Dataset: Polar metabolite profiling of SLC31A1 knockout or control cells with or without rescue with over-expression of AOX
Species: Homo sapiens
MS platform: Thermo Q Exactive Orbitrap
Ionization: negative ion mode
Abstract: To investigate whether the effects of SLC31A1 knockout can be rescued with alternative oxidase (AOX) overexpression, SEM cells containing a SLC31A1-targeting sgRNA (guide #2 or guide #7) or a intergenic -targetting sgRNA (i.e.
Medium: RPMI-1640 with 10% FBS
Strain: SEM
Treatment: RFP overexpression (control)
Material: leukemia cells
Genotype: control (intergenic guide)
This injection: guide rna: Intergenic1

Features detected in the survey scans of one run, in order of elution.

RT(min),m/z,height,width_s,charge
7.74,249.062,6.4e5,14,1
7.74,71.014,4.7e5,5,-
7.74,362.055,4.0e5,13,-
7.74,287.053,3.0e5,12,-
7.74,380.053,2.0e5,17,-
7.74,421.079,1.4e5,4,-
7.74,273.062,1.3e5,8,-
7.74,275.022,1.1e5,8,-
7.74,259.978,9.3e4,6,-
7.74,467.086,8.4e4,3,-
7.74,112.004,7.5e4,6,-
7.74,421.044,7.2e4,9,-
7.77,291.053,9.7e5,12,1
7.77,133.014,5.6e5,35,-
7.77,349.015,2.8e5,12,-
7.77,290.057,2.8e5,9,-
7.77,425.094,2.5e5,24,1
7.77,305.025,1.5e5,8,-
7.77,247.063,1.3e5,15,-
7.77,339.057,1.0e5,6,-
7.77,334.881,8.5e4,9,-
7.79,266.999,2.1e5,15,-
7.79,124.988,2.4e5,21,-
7.79,321.083,1.4e5,21,-
7.79,258.023,1.1e5,10,-
7.79,231.032,9.9e4,9,-
7.79,229.997,9.7e4,11,-
7.79,372.079,7.7e4,16,-
7.79,288.057,6.6e4,3,-
7.81,366.073,6.4e5,9,-
7.81,370.017,2.1e5,11,-
7.81,447.993,7.4e4,9,-
7.82,163.082,4.5e5,9,-
7.82,413.095,1.3e5,9,-
7.82,383.083,9.6e4,7,-
7.82,341.074,8.4e4,21,-
7.82,174.041,8.2e4,6,-
7.82,313.034,7.0e4,9,-
7.82,443.105,6.9e4,11,-
7.84,381.068,1.0e5,13,-
7.84,446.991,5.6e5,8,-
7.84,515.035,4.2e5,9,1
7.84,167.021,3.7e5,11,-
7.84,356.056,3.1e5,20,-
7.84,365.014,2.9e5,9,1
7.84,220.984,2.4e5,8,-
7.84,365.085,1.4e5,6,-
7.84,394.009,1.3e5,15,-
7.84,85.009,1.1e5,8,-
7.84,513.058,1.0e5,7,-
7.84,399.097,9.4e4,6,-
7.84,345.068,7.6e4,6,-
7.86,373.063,2.4e5,19,-
7.87,219.051,1.0e6,19,-
7.87,71.014,9.0e5,7,-
7.87,226.013,8.6e5,12,-
7.87,201.052,6.5e5,12,-
7.87,211.002,4.5e5,12,-
7.87,371.030,2.8e5,6,-
7.87,267.072,2.2e5,14,-
7.87,359.084,2.1e5,6,-
7.87,293.069,1.8e5,7,-
7.87,535.053,1.8e5,9,-
7.87,397.063,1.5e5,11,-
7.87,353.037,1.5e5,18,-
7.87,382.983,1.3e5,4,-
7.87,354.069,1.2e5,4,-
7.87,352.057,1.0e5,10,-
7.87,260.050,9.0e4,10,-
7.87,325.186,8.8e4,3,-
7.87,481.024,8.6e4,9,-
7.89,441.090,1.6e5,27,1
7.89,353.018,8.5e4,7,-
7.89,336.062,1.5e6,9,-
7.89,341.019,1.4e6,9,1
7.89,185.009,1.1e6,20,-
7.89,316.991,1.1e6,11,1
7.89,263.058,9.4e5,10,1
7.89,487.041,5.5e5,4,1
7.89,105.008,5.1e5,15,-
7.89,323.009,3.7e5,4,1
7.89,228.000,2.9e5,24,-
7.89,369.086,2.7e5,10,-
7.89,73.029,2.5e5,15,-
7.89,164.984,2.5e5,9,-
7.89,102.975,2.5e5,6,-
7.89,418.996,2.3e5,10,-
7.89,459.100,2.1e5,22,-
7.89,343.035,1.9e5,7,-
7.89,212.057,1.9e5,7,-
7.89,323.026,1.8e5,7,-
7.89,343.068,1.8e5,6,-
7.89,209.990,1.6e5,7,-
7.89,395.045,1.4e5,10,-
7.89,247.027,1.1e5,6,-
7.89,517.050,1.1e5,6,-
7.89,258.986,1.1e5,4,-
7.89,405.088,1.0e5,7,-
7.89,222.981,9.9e4,6,-
7.89,370.063,9.5e4,4,-
